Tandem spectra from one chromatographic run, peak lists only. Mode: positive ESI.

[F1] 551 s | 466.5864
# >50%
464.2787; 445.3588; 338.0396; 329.2390; 242.2798
# 15-50%
464.3773; 463.7430; 463.2891; 458.8073; 455.1070; 451.4343; 439.2369; 436.6802; 424.1810; 424.1277; 410.9149; 406.2936; 375.8563; 372.1699; 361.7419; 346.0594; 340.3241; 307.1240; 221.1493; 175.1483; 158.9516; 148.8548; 131.0385

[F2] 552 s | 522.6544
# >50%
520.8270; 520.5001; 520.3367; 506.4826; 489.3008; 479.2051; 478.7043; 469.4077; 437.1878; 430.8953; 390.2368; 388.8545; 383.8564; 381.3112; 379.6539; 376.2885; 372.1624; 362.2001; 334.8989; 320.8594; 303.9002; 302.8709; 288.8943; 271.3139; 270.3170; 243.1713; 226.9545; 173.1554

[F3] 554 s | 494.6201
# >50%
492.5575; 242.2831; 226.9515
# 15-50%
492.0617; 491.5400; 491.3371; 473.4123; 455.3490; 452.7924; 445.8461; 430.9055; 428.2477; 424.1811; 382.8434; 381.2836; 369.1820; 359.0979; 357.1399; 349.2314; 337.2478; 304.8930; 293.9620; 288.9219; 274.8022; 243.2861; 220.9368; 172.1175; 158.9642

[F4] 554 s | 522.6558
# >50%
355.9677; 270.3145; 184.8861
# 15-50%
520.5626; 519.6243; 513.8710; 460.1210; 453.3303; 446.3798; 385.1829; 382.3064; 271.3138; 238.9084; 182.8922

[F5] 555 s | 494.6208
# >50%
493.0629; 492.5504; 424.8860; 362.9229; 327.2418; 288.9182; 226.9535; 158.9691
# 15-50%
492.9834; 492.4578; 478.4951; 475.3492; 461.2781; 455.3318; 450.3821; 437.2250; 381.2953; 372.3003; 358.1482; 356.9161; 306.1762; 291.2357; 281.2449; 270.3216; 266.1667; 242.2908; 228.9424; 156.9910

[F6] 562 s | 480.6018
# >50%
478.5326; 478.4241; 465.5428; 443.4991; 434.3700; 432.1667; 397.3699; 384.9665; 373.0670; 367.0311; 357.8944; 355.2381; 311.1664; 295.8532; 290.6809; 257.3036; 256.3106; 235.1328; 220.9347; 187.1586; 144.0712; 129.0471

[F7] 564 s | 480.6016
# >50%
478.5275; 478.3948; 475.8143; 464.1605; 463.9805; 441.3344; 413.2672; 404.3844; 399.2036; 365.2561; 282.3182; 270.3205; 256.2994; 247.1662; 242.2837; 214.2543; 191.1975

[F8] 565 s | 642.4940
# >50%
640.9545; 639.4486; 639.3915; 288.9207; 285.9666; 226.9558
# 15-50%
640.4013; 639.9468; 639.2749; 634.8788; 631.4420; 619.7223; 578.4164; 507.1240; 487.3590; 478.2306; 461.2577; 430.9056; 428.2690; 371.1579; 314.9955; 292.8990; 284.2901; 242.9235; 232.0816; 177.1161; 175.1354; 142.0572

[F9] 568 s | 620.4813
# >50%
618.4258; 617.9317; 617.4348; 416.8900; 286.1919; 219.1303
# 15-50%
618.4987; 609.9213; 578.2246; 577.2777; 508.2310; 498.9038; 474.4695; 461.2531; 423.9684; 405.8410; 405.3802; 365.1714; 352.8141; 309.3215; 309.2340; 299.0294; 280.2651; 268.9432; 235.1377; 226.9486; 177.1078; 158.9618

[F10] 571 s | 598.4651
# >50%
596.4125; 564.3760; 226.9511
# 15-50%
596.9180; 596.5923; 595.9294; 595.4944; 595.3793; 587.9152; 584.3793; 583.8696; 531.3877; 449.1927; 430.9032; 392.3900; 380.3057; 360.8762; 313.2813; 289.2191; 278.1439; 275.2710; 252.1957; 227.9593; 210.1149; 189.1035; 166.0841

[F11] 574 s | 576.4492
# >50%
574.4105; 573.3934
# 15-50%
574.9114; 573.8990; 565.9217; 565.8791; 565.3989; 558.4836; 550.8064; 514.2223; 512.7885; 511.1137; 475.3661; 469.1742; 462.4023; 444.8588; 439.2072; 386.3782; 362.9194; 349.1877; 340.3311; 307.1934; 281.2446; 265.1579; 226.9656; 210.1145; 189.0347; 177.1127

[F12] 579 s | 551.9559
# >50%
543.3851
# 15-50%
549.5066; 549.3293; 548.8351; 547.5587; 543.8914; 541.8979; 532.5012; 518.3113; 491.4224; 485.3894; 483.3701; 437.3596; 418.8758; 371.1737; 351.8849; 301.2188; 301.1463; 285.2979; 266.2780; 255.1371; 228.1701; 188.1038; 177.1134; 133.0876; 116.1198

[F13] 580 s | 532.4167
# >50%
530.5569; 530.4725; 529.3802; 529.3183; 524.7961; 522.3740; 505.8222; 495.8391; 492.9016; 430.9093; 395.2184; 381.2427; 358.2778; 292.8929; 227.9570; 226.9546; 216.9216; 149.1493; 133.0900
# 15-50%
489.7968

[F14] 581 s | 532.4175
# >50%
530.3712; 529.4139; 529.3178; 529.2812; 512.7276; 489.7830; 465.7949; 338.1703; 336.2520; 314.7523; 276.9413; 254.1482; 226.9564
# 15-50%
529.3635; 529.1393; 521.3781; 518.4835; 516.4784; 514.3643; 471.8262; 422.2503; 385.1840; 309.2627; 303.1350; 256.2634; 232.1274; 198.7876; 135.0019

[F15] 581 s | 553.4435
# >50%
551.9020; 551.4884; 551.4066; 551.3178; 551.0422; 550.6374; 550.5146; 536.9994; 533.5101; 532.5103; 524.3854; 518.3340; 489.8886; 466.4349; 369.0187; 364.3134; 360.2498; 315.0701; 298.1670; 294.2802; 262.2511; 254.3019; 232.1395; 199.1272; 133.0853
# 15-50%
551.6418

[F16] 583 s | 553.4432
# >50%
551.3665; 550.4963; 542.3940; 534.5911; 518.3299; 510.3474; 496.8231; 492.5589; 487.3337; 352.8974; 345.8795; 301.2156; 282.9038; 282.3182; 281.9205; 262.2546; 242.0998; 214.1611
# 15-50%
550.6375; 533.5082; 532.5370; 518.8192; 318.3174; 314.2551; 283.2785; 133.0854

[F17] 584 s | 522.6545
# >50%
407.8653; 388.8523; 270.3119; 184.8890; 144.0782
# 15-50%
520.5800; 520.4933; 520.2872; 519.4498; 519.3282; 506.4858; 480.3796; 476.0242; 459.1974; 453.1756; 437.3561; 381.2973; 365.7966; 357.1566; 342.2518; 320.8644; 319.8957; 271.3184; 261.0960; 260.3217; 243.9394; 238.9095; 226.9459

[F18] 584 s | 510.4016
# >50%
508.5789
# 15-50%
508.4438; 507.4354; 380.7924; 228.2336; 210.1157
# <15%
508.7578; 507.3182; 499.8572; 494.8431; 493.5426; 471.8010; 411.7199; 374.8837; 371.1667; 336.7672; 325.2417; 319.7889; 297.1377; 284.8381; 269.3000; 256.2957; 238.9095; 226.9459; 177.1058; 166.0898

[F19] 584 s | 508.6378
# >50%
492.5475; 492.1821; 471.0925; 466.5302; 463.4153; 456.2092; 452.2188; 449.1438; 437.4061; 417.2451; 400.9591; 376.2825; 373.2242; 371.1638; 354.3794; 276.1476; 256.2607; 233.1110; 188.0959; 182.9684
# 15-50%
284.2892

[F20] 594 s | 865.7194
# >50%
797.7612; 772.9047; 749.4706; 736.4546; 730.6238; 674.7634; 594.8342; 554.8306; 545.4318; 533.2607; 488.0572; 451.1556; 449.1420; 431.0214; 358.8153; 352.1977; 329.2392; 314.8716; 302.8745; 258.9133; 226.9510; 219.0448; 200.9531; 189.0104; 187.1277; 118.0983
# 15-50%
362.9201; 341.2058

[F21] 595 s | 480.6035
# >50%
478.5246; 467.3202; 450.3453; 424.4320; 414.9915; 411.3233; 411.1278; 382.9727; 374.8086; 309.2064; 282.7291; 256.2993; 97.1023
# 15-50%
477.4969; 463.4485; 447.0536; 445.8008; 414.9226; 399.1314; 372.9696; 311.3022; 259.2943; 243.9388; 242.2883

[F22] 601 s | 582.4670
# >50%
580.9160; 579.9141; 579.6890; 572.4050; 566.5175; 553.3923; 544.1402; 513.4425; 450.8214; 447.8958; 444.8696; 397.2049; 381.2682; 379.9150; 362.9296; 353.0978; 326.9108; 318.1528; 306.9043; 301.7115; 296.9476; 278.2996; 272.6953; 264.1612; 242.9293; 226.9502; 214.1602; 158.9641

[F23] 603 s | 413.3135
# >50%
413.3141; 410.4689; 301.1389
# 15-50%
411.4773; 411.3390; 411.2815; 395.3597; 373.1576; 372.1587; 371.1678; 369.0525; 344.9467; 303.1310; 302.1514; 275.2843; 242.2819; 189.0152; 173.1346; 143.0882; 110.1018

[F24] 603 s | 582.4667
# >50%
580.4421; 579.9343; 578.8661; 568.5080; 566.5080; 548.4971; 522.6272; 495.3062; 446.8849; 437.7875; 430.9136; 371.1654; 311.9201; 284.2967; 266.2937; 252.8851; 226.9523; 140.9896; 106.9595
# 15-50%
580.6058; 549.5010; 515.3476; 514.4262; 470.2750; 444.8557; 378.8871; 270.3188; 256.2598

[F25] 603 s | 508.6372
# >50%
506.5679; 506.3253; 505.3971; 505.3670; 493.5454; 472.7636; 471.3846; 451.3672; 443.1618; 437.1508; 414.2639; 413.2622; 410.4759; 371.1556; 341.3090; 319.9836; 284.3440; 277.2422; 256.3044; 243.9541; 226.9508; 196.1646; 182.0592

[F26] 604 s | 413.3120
# >50%
410.4707; 371.1634; 109.1024
# 15-50%
411.4767; 411.3062; 410.7182; 394.3770; 379.3911; 369.3816; 365.8757; 346.8973; 331.9857; 302.1482; 301.1380; 277.1464; 268.2685; 267.2670; 129.0579; 127.1146; 95.0797; 90.9813
# <15%
410.3070; 375.1361; 297.2639; 173.1243; 157.0986; 135.0480; 110.1061

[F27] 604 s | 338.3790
# >50%
321.3134
# 15-50%
331.9059; 322.3170; 321.2380; 304.7512; 303.3049; 290.7002; 282.2828; 254.2459; 240.2303; 224.2110; 213.2010; 211.2097; 205.1941; 198.1838; 193.9805; 175.0829; 170.1501; 165.1216; 153.1583; 149.1345; 142.1213; 139.1553; 134.9671; 125.1348; 116.0961; 111.1127; 100.0735

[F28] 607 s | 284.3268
# >50%
282.2771; 258.1806; 251.1130; 224.0199; 210.7671
# 15-50%
266.2873; 260.0831; 248.7663; 245.8813; 245.1082; 244.9462; 243.2241; 238.1740; 233.8944; 224.9978; 219.9881; 219.0359; 218.9888; 200.0459; 196.1644; 185.1135; 179.1418; 140.1167; 140.0955; 137.0949; 132.8463; 95.0814

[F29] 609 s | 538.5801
# >50%
520.5061; 264.2694
# 15-50%
521.5118; 502.4981; 292.3017; 265.2719
# <15%
536.5757; 536.5060; 522.5051; 521.7596; 518.4924; 503.5099; 499.3582; 491.5105; 456.4673; 294.3006; 283.2808; 282.2777; 278.2872; 264.3141; 257.2695; 252.2722; 252.1647; 236.2367; 200.9519; 149.1418; 114.0897; 61.9523

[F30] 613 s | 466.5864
# >50%
458.3260; 451.3626; 442.1149; 421.0893; 366.1947; 333.2115; 329.2391; 317.9649; 311.0068; 246.9714; 242.2852; 129.0509; 122.9782

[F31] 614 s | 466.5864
# >50%
463.7863; 463.7001; 460.9535; 456.2580; 443.2617; 432.0234; 430.2676; 426.0435; 399.1027; 382.2596; 362.9268; 362.6886; 356.0127; 338.0448; 332.8011; 329.1162; 318.2415; 301.1730; 296.2965; 280.9847; 257.0978; 245.0831; 242.2754; 226.9479; 225.1022; 185.1215; 178.0011; 130.0427

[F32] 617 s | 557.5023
# >50%
555.8439; 555.4265; 555.3796; 555.3421; 554.8678; 554.4086; 542.4954; 422.8182; 422.2333; 412.1749; 404.8198; 352.9029; 312.2928; 311.0949; 301.2046; 282.8828; 281.2554; 253.1637; 226.9542; 216.9240; 158.9583
# 15-50%
553.8614; 515.3975; 492.0658; 392.2406; 320.2934; 309.2482; 140.9589

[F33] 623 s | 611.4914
# >50%
609.5031; 609.4485; 578.5800; 306.9053; 282.3164; 268.3111; 264.1329; 243.1720; 216.9302; 200.9480; 185.1329; 173.1506
# 15-50%
609.3854; 609.0900; 608.9344; 608.8936; 608.7547; 596.4915; 557.4877; 524.4127; 492.5654; 456.8291; 427.3065; 418.2977; 290.2697; 283.3184; 226.9511; 133.9797

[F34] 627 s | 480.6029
# >50%
478.5354; 478.4353; 478.3918; 478.3135; 474.7562; 439.3171; 423.7313; 417.2644; 411.1076; 371.1542; 370.7633; 345.1207; 344.1418; 325.0543; 298.9162; 292.9060; 270.3124; 256.2965; 242.2914; 228.2300; 226.9525

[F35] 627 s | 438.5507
# >50%
436.4442; 371.1573; 301.1805; 236.7639; 181.0486
# 15-50%
436.4775; 396.3299; 373.0118; 363.1784; 357.1368; 346.8120; 322.8804; 252.0855; 242.2849; 214.2538; 185.8834; 158.9656

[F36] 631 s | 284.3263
# >50%
282.0790; 266.2830; 253.2522; 251.9051; 247.2436; 241.1651; 215.8848; 207.2092; 194.8708; 170.9658; 154.0854; 135.0548; 132.9909; 123.1284

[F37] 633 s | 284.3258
# >50%
282.2475; 282.2141; 268.2964; 263.8870; 98.0949
# 15-50%
282.1405; 273.1396; 247.1657; 243.8828; 220.1774; 217.0414; 208.8941; 126.9665; 103.0713; 65.9327

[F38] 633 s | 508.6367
# >50%
506.5659; 505.3201; 493.5590; 468.3443; 451.7904; 441.3002; 441.1372; 439.1544; 437.2385; 431.9251; 426.1430; 385.6524; 373.8269; 373.7308; 372.1805; 346.7803; 330.8554; 308.8846; 306.9085; 294.7921; 283.1809; 264.2685; 256.3049; 226.9438; 220.9575; 185.8861; 158.9570; 133.0875

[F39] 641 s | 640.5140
# >50%
640.5219; 638.5423; 638.2889; 637.9651; 637.7137; 636.9000; 611.6545; 611.4451; 526.8127; 503.9534; 500.9066; 480.5493; 367.2553; 365.1155; 362.9296; 343.3826; 324.8469; 304.2830; 301.2122; 226.9467; 179.1824; 158.9724
# 15-50%
638.9612; 638.4601; 574.5052; 350.6993; 232.8905; 231.1979

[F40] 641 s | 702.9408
# >50%
430.9134; 226.9506
# 15-50%
566.8890; 498.9002; 494.5645; 362.9224; 158.9658
# <15%
637.5429; 565.1282; 533.4692; 488.7975; 474.9392; 431.0093; 394.3170; 392.3085; 379.9384; 378.2963; 367.2363; 364.9388; 361.1965; 330.9212; 325.2522; 296.8631; 294.9439; 267.1068; 250.1720; 227.9557; 124.9303

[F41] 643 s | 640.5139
# >50%
638.5477; 638.4794; 637.9716; 617.1852; 606.8681; 566.8858; 430.9175; 284.2606; 243.1753; 203.0663
# 15-50%
638.9553; 629.9493; 593.4200; 574.5179; 572.5230; 524.8234; 508.1473; 498.9631; 446.8230; 438.2550; 436.8691; 371.1604; 283.2647; 242.9240; 227.9600; 221.1147; 185.8946; 158.9613

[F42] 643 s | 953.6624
# >50%
616.2442; 615.2436
# 15-50%
674.2498; 629.2288; 555.1867; 551.1988; 525.2109; 362.9280; 226.9507
# <15%
951.5555; 894.5365; 893.5510; 631.2334; 628.2220; 627.2155; 618.2397; 617.2484; 587.2029; 586.1949; 556.1879; 553.2056; 552.2002; 523.5979; 432.9231; 360.3294; 242.9248; 204.1963; 158.9673

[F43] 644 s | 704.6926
# >50%
430.9149; 226.9510
# 15-50%
498.9022; 494.5626; 378.2979; 362.9227; 158.9634
# <15%
702.8781; 702.5452; 686.5974; 634.8719; 602.5125; 569.2859; 566.8843; 519.4505; 504.4410; 434.3554; 432.9138; 431.9132; 430.8353; 420.3421; 406.3239; 348.2858; 320.2481; 295.9453; 294.9417; 288.9327; 90.9885

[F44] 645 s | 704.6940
# >50%
602.5096; 518.4536; 430.9148; 378.2973; 226.9515; 158.9624
# 15-50%
702.5801; 686.6013; 603.5194; 591.5204; 566.8881; 561.5098; 560.5027; 533.4714; 532.4763; 519.4525; 504.4384; 498.9036; 495.5692; 494.5699; 476.4075; 462.3907; 448.3807; 431.9190; 420.3429; 362.9272; 349.2853; 320.2554

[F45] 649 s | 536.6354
# >50%
533.4554; 467.3468; 336.9290; 317.7213; 284.2945; 269.8225; 223.1342; 181.9657; 129.9895; 125.0949
# 15-50%
534.4163; 534.3381; 534.3059; 533.4922; 533.3617; 520.5084; 502.4894; 495.3253; 495.2810; 298.3082; 290.7957; 279.1778; 265.9569; 244.9502; 216.0668; 145.0997; 134.0144; 91.0510

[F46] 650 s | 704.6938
# >50%
603.5148; 602.5109; 430.9110; 226.9502
# 15-50%
686.6058; 591.5098; 566.8893; 560.4987; 532.4663; 518.4519; 462.3896; 448.3709; 431.9176; 379.3001; 378.2965; 362.9246; 348.2851
# <15%
687.6044; 604.5134; 590.5104; 565.4981; 504.4367; 476.4083; 434.3636; 406.3319; 392.3113; 362.3011; 158.9612

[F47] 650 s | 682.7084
# >50%
550.5178
# 15-50%
649.6298; 648.6304; 630.6177; 551.5217; 532.5047; 284.2940; 254.2817
# <15%
650.6408; 649.9968; 612.6028; 576.9255; 564.5228; 562.5214; 552.5292; 536.5009; 533.5131; 447.9044; 430.9249; 285.2964; 281.1325; 266.2842; 263.1316; 226.9507; 220.8868; 158.9622; 137.0977; 95.0837

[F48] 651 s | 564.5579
# >50%
430.9139; 362.9270; 226.9514
# 15-50%
550.5265; 294.9369; 158.9626
# <15%
562.8459; 562.4015; 562.3661; 561.5073; 532.8586; 520.5828; 517.0854; 498.8961; 496.8325; 427.0935; 425.1430; 336.9535; 330.8528; 320.8644; 311.2152; 280.3061; 266.2752; 254.2865; 252.8829; 175.1307; 160.9681; 117.0739

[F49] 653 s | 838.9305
# >50%
704.6125; 226.9516
# 15-50%
705.6163; 702.8656; 634.8812; 602.5116; 566.8879; 498.9032; 430.9114; 362.9273; 294.9368
# <15%
770.8505; 766.8415; 707.6157; 706.6191; 705.0193; 688.6219; 687.6025; 638.9417; 603.5168; 564.5013; 448.3899; 378.3010; 311.2894; 200.9514; 186.1420; 167.1045; 158.9658

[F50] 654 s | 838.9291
# >50%
226.9516
# 15-50%
770.8702; 704.6144; 702.8597; 602.5039; 566.8876; 430.9182; 158.9619
# <15%
770.8299; 705.6254; 704.8542; 703.8744; 638.8470; 634.8760; 604.5297; 570.8981; 518.4636; 498.9048; 494.5745; 494.3622; 488.7729; 483.2592; 439.1485; 394.2632; 336.6587; 318.2475; 159.0030; 54.0134

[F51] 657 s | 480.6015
# >50%
478.5338; 478.4886; 478.2814; 477.4908; 477.0551; 476.4990; 466.8369; 442.3029; 441.3028; 437.3451; 436.8625; 436.5008; 414.6899; 413.2649; 411.9150; 346.1955; 343.1332; 342.8716; 337.2249; 319.1676; 301.2099; 278.8398; 269.3074; 230.9266; 226.9541; 217.1833; 191.0662; 162.8218

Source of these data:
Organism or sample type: Cyanobacteria
Acquired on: maXis
Preparation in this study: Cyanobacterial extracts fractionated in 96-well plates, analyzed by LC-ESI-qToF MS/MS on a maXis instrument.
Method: LC-ESI-qToF MS/MS, maXis
Dataset: Cyanobacteria
